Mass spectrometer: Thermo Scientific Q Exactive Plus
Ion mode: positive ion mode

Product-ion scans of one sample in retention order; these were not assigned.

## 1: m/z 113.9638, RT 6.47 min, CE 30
[50.4938, 956], [90.8751, 999]

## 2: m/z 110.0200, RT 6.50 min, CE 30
[52.9785, 153], [58.2322, 119], [60.3563, 116]
[62.7477, 132], [63.2876, 117], [67.9025, 999]
[69.9195, 118], [89.1924, 115], [97.4211, 293]
[97.4279, 362], [106.2418, 128]

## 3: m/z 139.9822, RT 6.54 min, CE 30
[91.9683, 227], [98.0574, 277], [116.9659, 999]
[139.9818, 435]

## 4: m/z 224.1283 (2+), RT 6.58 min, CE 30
[58.0658, 95], [60.0813, 66], [79.0545, 95]
[84.0810, 82], [86.0964, 60], [93.0698, 259]
[112.1120, 95], [121.0645, 156], [125.0834, 81]
[129.1393, 23], [138.5888, 32], [148.0756, 82]
[155.9743, 90], [156.9827, 39], [165.0546, 453]
[166.0865, 94], [177.9564, 70], [183.6124, 31]
[192.6177, 47], [200.9720, 148], [224.1281, 999]
[260.1510, 44]

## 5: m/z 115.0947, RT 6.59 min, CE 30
[54.8700, 833], [70.1748, 999], [83.4825, 707]
[89.8400, 775], [97.4255, 991]

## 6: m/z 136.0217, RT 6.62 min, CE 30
[61.1961, 306], [68.5842, 999], [70.2877, 294]
[94.6929, 317], [97.4242, 788], [114.1940, 440]
[136.0212, 755]

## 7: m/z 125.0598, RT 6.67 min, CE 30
[51.4094, 928], [72.9303, 937], [74.3558, 930]
[112.3115, 865], [122.1888, 999]

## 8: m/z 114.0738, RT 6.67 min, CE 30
[51.6132, 800], [55.0930, 776], [67.6814, 752]
[82.8508, 804], [89.1536, 999], [108.5712, 791]
[108.8461, 731]

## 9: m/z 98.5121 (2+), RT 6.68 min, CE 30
[53.0393, 78], [54.1326, 65], [55.0548, 166]
[56.0501, 80], [57.0343, 90], [57.9353, 198]
[61.9668, 57], [70.0656, 138], [70.3315, 91]
[71.0497, 115], [72.9375, 138], [79.0546, 322]
[81.0701, 999], [87.0043, 331], [88.0043, 89]
[96.0091, 65], [97.0096, 149], [113.9638, 286]
[115.9643, 93], [129.7314, 78], [131.9743, 127]
[148.7829, 57]

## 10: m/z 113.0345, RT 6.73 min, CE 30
[53.6182, 197], [56.1122, 224], [63.4456, 278]
[68.4325, 999], [94.9313, 207], [95.2160, 214]
[97.4214, 437], [97.4271, 398], [99.7591, 241]

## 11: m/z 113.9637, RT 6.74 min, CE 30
[86.8908, 829], [89.6978, 999], [91.7252, 779]

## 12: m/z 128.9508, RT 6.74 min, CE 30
[70.6004, 998], [76.2984, 887], [83.4367, 944]
[83.5530, 999], [83.9081, 970], [102.4446, 882]

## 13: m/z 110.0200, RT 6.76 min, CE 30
[69.2424, 662], [69.2458, 999], [93.2848, 396]
[94.1578, 399], [97.4238, 646]

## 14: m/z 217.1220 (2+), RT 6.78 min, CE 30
[58.9957, 429], [60.0814, 146], [68.1474, 554]
[81.0702, 124], [85.0286, 999], [86.9901, 406]
[89.2332, 90], [97.4242, 301], [105.0004, 272]
[109.1011, 157], [129.0696, 170], [145.0761, 101]
[147.9695, 89], [162.1125, 364], [208.0146, 95]
[253.1451, 108], [258.1689, 98], [286.3247, 101]
[310.3825, 97], [312.2170, 250], [322.2975, 95]
[364.2299, 95]

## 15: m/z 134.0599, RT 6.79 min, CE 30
[60.3429, 530], [69.6667, 830], [75.4715, 671]
[79.5910, 578], [97.4259, 999], [118.0728, 534]
[131.0527, 515], [134.0599, 840]

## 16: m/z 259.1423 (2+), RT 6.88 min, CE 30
[70.0656, 999], [70.7581, 99], [84.0810, 108]
[110.0601, 93], [116.0707, 483], [122.2583, 85]
[124.0757, 157], [125.0831, 117], [126.0909, 175]
[134.4086, 78], [156.0796, 85], [165.0893, 106]
[166.0862, 740], [179.1063, 155], [222.7093, 91]
[225.9747, 83], [227.1142, 142], [242.1163, 127]
[277.1301, 414], [278.1328, 99], [332.3352, 82]
[465.4749, 81]

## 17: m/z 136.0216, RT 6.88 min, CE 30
[56.4848, 360], [56.8584, 335], [60.6873, 415]
[60.7271, 379], [60.9156, 359], [77.7764, 425]
[88.1610, 358], [100.5409, 385], [101.5407, 386]
[114.6485, 349], [136.0214, 999]

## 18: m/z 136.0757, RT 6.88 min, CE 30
[63.6143, 755], [63.6178, 736], [69.1011, 703]
[70.5987, 812], [87.2909, 829], [112.4323, 758]
[123.4537, 873], [127.6683, 709], [136.0754, 999]

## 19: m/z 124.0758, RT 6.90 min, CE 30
[64.6239, 465], [69.4416, 999], [69.4448, 636]
[78.9346, 462], [97.4243, 650], [105.9553, 488]
[120.1915, 572]

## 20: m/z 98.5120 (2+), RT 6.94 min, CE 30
[55.0549, 153], [56.9429, 70], [57.9355, 138]
[58.8315, 58], [66.3933, 64], [70.0657, 140]
[71.0496, 140], [72.9376, 120], [79.0546, 314]
[81.0700, 999], [82.0451, 72], [87.0042, 311]
[88.0043, 158], [90.9480, 103], [93.2923, 65]
[96.0092, 66], [97.0095, 80], [113.9637, 209]
[131.9742, 78], [133.9747, 72], [145.9277, 72]
[192.3633, 62]

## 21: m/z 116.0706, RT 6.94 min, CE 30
[51.5777, 999]

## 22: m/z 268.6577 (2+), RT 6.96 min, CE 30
[60.0450, 95], [67.7809, 172], [73.0287, 46]
[82.0654, 52], [84.0809, 281], [86.0967, 77]
[97.4256, 111], [105.6019, 141], [110.0963, 71]
[120.0807, 999], [121.0840, 108], [128.0706, 189]
[129.1386, 252], [130.0860, 82], [166.0862, 318]
[169.1328, 49], [171.1128, 53], [187.1311, 112]
[193.1698, 61], [197.1278, 80], [284.1968, 63]
[371.2289, 84]

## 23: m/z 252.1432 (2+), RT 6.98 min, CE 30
[58.9956, 217], [59.0500, 309], [60.0812, 388]
[70.6022, 283], [81.0699, 424], [85.0286, 880]
[86.0961, 226], [86.6871, 209], [93.0705, 223]
[94.9900, 255], [98.9840, 999], [122.0270, 385]
[148.1124, 447], [161.6045, 378], [162.6123, 331]
[176.8403, 220], [182.6277, 547], [229.3926, 259]
[229.9520, 217], [324.2170, 632], [427.8707, 241]
[476.4788, 262]

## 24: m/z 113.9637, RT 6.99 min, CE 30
[54.2621, 211], [54.8211, 201], [61.1990, 181]
[67.8061, 999], [67.8103, 906], [72.8787, 212]
[88.7102, 213], [95.3051, 191], [97.4213, 530]
[97.4281, 424]

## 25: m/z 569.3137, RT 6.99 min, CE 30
[70.0655, 12], [86.0965, 18], [102.0907, 5]
[386.6579, 7], [457.4025, 6], [569.3139, 999]

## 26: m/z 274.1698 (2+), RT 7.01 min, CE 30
[56.5472, 49], [67.8080, 137], [67.8120, 350]
[73.0288, 223], [73.8082, 53], [80.0548, 205]
[84.0811, 78], [86.0964, 63], [89.0597, 999]
[97.4237, 223], [102.0676, 120], [107.0700, 62]
[120.0807, 83], [124.0810, 66], [133.0857, 486]
[138.1449, 59], [142.0649, 61], [167.7335, 55]
[177.1118, 109], [210.7402, 50], [319.8088, 55]
[336.9972, 60]

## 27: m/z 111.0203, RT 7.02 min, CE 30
[50.8419, 857], [85.1118, 999]

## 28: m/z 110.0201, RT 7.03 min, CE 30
[59.6157, 178], [61.2867, 164], [68.1679, 290]
[68.1718, 999], [82.3531, 170], [90.9267, 184]
[91.0045, 179], [97.4252, 677]

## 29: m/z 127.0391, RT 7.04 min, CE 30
[85.8197, 898], [96.2430, 867], [97.4260, 999]

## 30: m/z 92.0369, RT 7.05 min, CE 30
[52.0189, 551], [69.9904, 288], [71.9800, 236]
[89.0019, 999]

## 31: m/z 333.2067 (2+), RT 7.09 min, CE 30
[69.0340, 220], [70.0656, 98], [73.0288, 94]
[84.0810, 169], [86.0965, 152], [87.0442, 363]
[89.0598, 999], [91.5754, 73], [98.9843, 86]
[99.0441, 170], [100.0518, 86], [111.0439, 116]
[116.0705, 82], [133.0858, 440], [177.1125, 86]
[180.1012, 91], [197.1089, 75], [219.1227, 133]
[241.1375, 83], [316.1808, 357], [316.6835, 123]
[499.2727, 130]

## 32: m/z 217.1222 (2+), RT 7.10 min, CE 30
[55.0549, 173], [58.9955, 504], [60.0813, 280]
[67.0547, 122], [69.0703, 210], [81.0701, 211]
[85.0284, 999], [86.9900, 750], [88.0394, 369]
[95.0854, 169], [105.0003, 421], [109.0649, 140]
[143.0884, 198], [144.1016, 260], [144.5663, 169]
[145.0638, 439], [162.1127, 636], [194.1191, 421]
[217.1227, 172], [231.1339, 374], [270.1697, 123]
[312.2175, 210]

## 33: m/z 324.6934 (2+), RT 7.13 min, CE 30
[55.0548, 70], [59.0497, 64], [69.0340, 165]
[73.0289, 56], [83.0857, 259], [87.0441, 316]
[89.0597, 668], [99.0440, 110], [126.0912, 999]
[131.0703, 68], [133.0858, 381], [136.0757, 75]
[155.0699, 61], [165.0546, 78], [175.0959, 51]
[177.1119, 49], [182.0812, 128], [200.0917, 71]
[219.1227, 85], [241.1362, 78], [316.1806, 56]
[499.2749, 51]

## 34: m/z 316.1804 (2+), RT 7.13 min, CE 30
[68.5713, 151], [69.0339, 326], [73.0289, 107]
[83.0495, 79], [84.0812, 50], [86.0965, 57]
[87.0441, 435], [89.0597, 999], [97.4234, 74]
[99.0441, 179], [111.0442, 94], [122.0649, 93]
[125.0596, 66], [131.0706, 59], [132.1018, 48]
[133.0856, 412], [144.0792, 72], [155.0705, 108]
[175.0963, 61], [177.1129, 63], [197.1109, 74]
[219.1230, 114]

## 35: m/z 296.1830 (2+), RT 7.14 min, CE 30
[58.0419, 64], [73.0288, 234], [80.0547, 188]
[87.0442, 78], [89.0597, 999], [90.0630, 48]
[96.0805, 26], [102.0675, 155], [103.0389, 30]
[107.0702, 33], [124.0746, 210], [131.0703, 28]
[132.0768, 62], [133.0858, 491], [134.0890, 27]
[146.0936, 57], [155.0988, 28], [177.1118, 113]
[221.1376, 35], [265.0839, 31], [338.1058, 30]
[591.1084, 24]

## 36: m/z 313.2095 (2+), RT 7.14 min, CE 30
[60.0813, 26], [68.3429, 43], [68.3469, 63]
[73.0289, 83], [80.0547, 90], [84.0809, 32]
[85.0285, 193], [86.0320, 27], [86.0966, 27]
[87.0445, 36], [89.0598, 433], [97.4248, 45]
[102.0672, 39], [120.0807, 999], [121.0839, 26]
[133.0857, 234], [166.0859, 87], [168.0657, 24]
[177.1118, 80], [199.1257, 34], [221.1384, 27]
[296.1830, 49]

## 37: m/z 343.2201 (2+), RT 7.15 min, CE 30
[59.0498, 54], [69.0549, 44], [69.0581, 74]
[70.0655, 126], [72.0813, 79], [73.0289, 78]
[84.0807, 72], [85.0286, 56], [86.0964, 169]
[87.0441, 999], [89.0597, 583], [97.4260, 55]
[113.0596, 66], [131.0701, 95], [133.0858, 357]
[175.0956, 44], [177.1117, 117], [180.1014, 40]
[185.1645, 75], [213.1597, 60], [221.1377, 78]
[325.7023, 69]

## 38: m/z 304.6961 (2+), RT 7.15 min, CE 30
[58.0419, 37], [73.0289, 144], [80.0547, 141]
[84.0812, 32], [87.0442, 69], [89.0597, 999]
[102.0674, 118], [124.0815, 28], [130.0861, 39]
[133.0859, 488], [136.0757, 51], [146.0941, 35]
[155.0990, 75], [164.0705, 190], [177.1120, 168]
[180.1020, 187], [181.1051, 137], [182.0816, 50]
[199.1255, 49], [221.1385, 49], [287.1385, 29]
[415.2509, 47]

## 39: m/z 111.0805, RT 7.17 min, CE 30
[68.0387, 948], [74.0224, 999], [97.4264, 995]

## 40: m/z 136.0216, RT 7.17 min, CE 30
[65.9860, 157], [68.0518, 999], [123.1133, 139]
[136.0212, 449]

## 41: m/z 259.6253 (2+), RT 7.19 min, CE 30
[58.0656, 71], [59.0735, 77], [60.0813, 82]
[70.0655, 49], [84.0807, 33], [117.2785, 27]
[124.0757, 67], [126.0913, 262], [127.0324, 102]
[136.0753, 127], [138.0915, 64], [164.0705, 303]
[166.0859, 58], [175.0883, 38], [185.0983, 28]
[186.1055, 218], [187.1105, 27], [188.0777, 60]
[197.0832, 999], [197.5846, 219], [230.0961, 143]
[290.0961, 39]

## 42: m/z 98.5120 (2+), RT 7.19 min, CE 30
[53.0391, 77], [55.0548, 161], [57.0342, 87]
[57.9353, 206], [58.7236, 75], [61.8720, 72]
[65.8293, 71], [67.9298, 520], [69.0336, 77]
[70.0656, 172], [71.0494, 77], [72.9374, 137]
[79.0544, 228], [81.0701, 999], [87.0040, 391]
[88.0045, 104], [97.0092, 101], [98.5121, 78]
[113.9635, 223], [115.9641, 67], [131.9741, 154]
[134.3924, 65]

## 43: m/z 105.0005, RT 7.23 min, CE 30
[65.1896, 82], [67.7621, 999], [97.4252, 469]

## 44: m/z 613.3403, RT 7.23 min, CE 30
[86.0964, 7], [134.0885, 7], [140.0927, 7]
[174.9646, 8], [299.8418, 7], [363.4201, 8]
[613.3409, 999]

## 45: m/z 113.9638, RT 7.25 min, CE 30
[53.5976, 487], [58.6450, 444], [69.7705, 999]
[111.9319, 442]

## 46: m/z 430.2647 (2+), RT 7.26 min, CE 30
[86.0967, 28], [87.0442, 999], [89.0598, 276]
[103.0390, 122], [131.0702, 35], [133.0859, 150]
[175.0606, 34], [177.1120, 35], [219.1232, 26]
[413.2401, 271], [414.2421, 28], [430.2707, 93]

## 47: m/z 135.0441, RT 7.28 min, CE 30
[68.1620, 173], [68.2981, 999], [74.4653, 188]
[97.4214, 286], [97.4269, 343], [135.0439, 178]

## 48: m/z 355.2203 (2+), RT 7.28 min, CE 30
[68.2624, 55], [69.0340, 145], [73.0289, 389]
[73.0652, 74], [87.0442, 607], [89.0598, 999]
[99.0440, 116], [111.0442, 77], [117.0909, 81]
[131.0701, 59], [133.0859, 485], [164.0708, 71]
[177.1121, 139], [219.1224, 78], [241.1357, 78]
[263.1488, 79], [283.1739, 176], [285.1623, 63]
[311.1716, 110], [338.1935, 504], [338.6965, 176]
[339.2017, 78]

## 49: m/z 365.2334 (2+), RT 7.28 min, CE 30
[59.0496, 52], [70.6010, 34], [73.0289, 101]
[80.0547, 52], [84.0809, 41], [87.0442, 999]
[89.0598, 484], [102.0677, 68], [113.0595, 58]
[124.0754, 33], [131.0701, 68], [133.0858, 293]
[175.0961, 46], [177.1117, 108], [199.1250, 37]
[221.1391, 41], [243.1502, 54], [265.1630, 34]
[339.2005, 39], [347.7146, 126], [348.2145, 37]
[632.1053, 33]

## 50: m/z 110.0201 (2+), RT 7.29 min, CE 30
[50.7128, 209], [68.3776, 999], [70.3457, 241]
[89.0919, 221], [97.4255, 557], [134.4403, 254]
[177.2177, 229]

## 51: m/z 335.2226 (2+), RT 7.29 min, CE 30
[58.0420, 40], [68.3472, 45], [68.3511, 81]
[73.0290, 101], [80.0549, 80], [84.0812, 37]
[87.0441, 69], [89.0598, 999], [90.0629, 39]
[97.4270, 44], [102.0676, 115], [133.0858, 542]
[155.0999, 54], [164.1045, 34], [177.1124, 238]
[194.0816, 38], [199.1253, 82], [221.1387, 132]
[318.1964, 298], [318.6980, 97], [459.2823, 50]
[503.3076, 54]

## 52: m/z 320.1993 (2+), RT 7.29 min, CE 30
[59.0498, 81], [68.8662, 89], [73.0289, 121]
[80.0549, 51], [87.0442, 381], [89.0598, 999]
[102.0677, 84], [103.0388, 369], [103.0753, 82]
[131.0701, 84], [133.0860, 499], [155.0993, 69]
[177.1124, 221], [191.0910, 84], [199.1250, 70]
[206.1156, 112], [221.1391, 75], [228.1281, 106]
[235.1178, 67], [243.1516, 67], [303.1725, 241]
[303.6730, 55]

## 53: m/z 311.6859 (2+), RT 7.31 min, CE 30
[59.0497, 113], [60.0813, 86], [73.0288, 364]
[84.0810, 67], [85.0286, 727], [87.0442, 330]
[89.0597, 999], [97.4224, 138], [103.0389, 374]
[103.0750, 66], [107.0489, 105], [109.0574, 65]
[109.1012, 61], [131.0702, 69], [133.0858, 585]
[162.0883, 80], [177.1120, 186], [184.1016, 66]
[188.0709, 77], [191.0908, 63], [253.1423, 82]
[283.1746, 70]

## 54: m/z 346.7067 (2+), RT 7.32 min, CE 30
[69.0340, 256], [73.0287, 92], [83.0494, 61]
[85.0286, 61], [87.0441, 542], [89.0597, 999]
[99.0438, 130], [111.0440, 102], [122.0651, 66]
[129.0546, 45], [131.0700, 66], [133.0857, 422]
[144.0783, 46], [155.0703, 104], [175.0960, 80]
[177.1116, 73], [180.1017, 45], [197.1097, 61]
[219.1234, 105], [241.1381, 49], [263.1493, 73]
[338.1927, 124]

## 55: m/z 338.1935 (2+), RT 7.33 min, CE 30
[59.0497, 46], [69.0340, 348], [73.0287, 113]
[83.0493, 86], [87.0441, 590], [89.0597, 999]
[99.0439, 144], [100.0517, 56], [111.0440, 120]
[122.0646, 92], [129.0542, 71], [131.0702, 68]
[133.0857, 432], [144.0782, 76], [155.0704, 84]
[175.0964, 47], [177.1121, 82], [178.0862, 141]
[179.0896, 166], [197.1094, 68], [199.0959, 44]
[219.1233, 82]

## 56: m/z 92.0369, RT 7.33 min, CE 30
[52.0191, 260], [74.8815, 236], [89.0021, 999]

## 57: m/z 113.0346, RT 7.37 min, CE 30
[61.6526, 249], [90.7721, 249], [94.3578, 226]
[97.4229, 999], [98.4618, 241]

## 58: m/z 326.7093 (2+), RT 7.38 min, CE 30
[58.0420, 43], [73.0289, 168], [73.0653, 24]
[80.0547, 161], [87.0442, 71], [89.0598, 999]
[90.0630, 39], [98.9841, 137], [102.0675, 125]
[107.0702, 23], [124.0807, 66], [133.0859, 507]
[146.0938, 35], [155.0990, 78], [164.1044, 32]
[174.9924, 30], [177.1122, 229], [199.1253, 72]
[221.1386, 70], [318.1963, 35], [459.2783, 35]
[503.3071, 25]

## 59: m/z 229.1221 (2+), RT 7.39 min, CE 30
[55.0548, 87], [60.0814, 336], [67.0547, 129]
[79.0545, 101], [81.0701, 503], [85.0285, 999]
[88.0393, 76], [93.0698, 119], [94.0776, 72]
[105.0699, 185], [119.0490, 78], [119.0852, 72]
[133.0647, 168], [133.1012, 270], [144.1018, 154]
[147.5885, 406], [148.0907, 86], [162.1124, 467]
[168.6123, 349], [193.1225, 78], [211.1158, 109]
[256.1541, 128]

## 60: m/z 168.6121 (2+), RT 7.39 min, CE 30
[58.0658, 62], [59.0736, 69], [60.0814, 314]
[67.9845, 59], [67.9884, 197], [79.0547, 144]
[81.0701, 427], [85.0286, 999], [91.0542, 101]
[93.0698, 120], [94.0777, 134], [97.4222, 82]
[97.4279, 68], [105.0699, 234], [109.0648, 101]
[133.0648, 112], [133.1009, 350], [144.1012, 155]
[147.1172, 62], [147.5887, 92], [162.1126, 324]
[168.6122, 67]
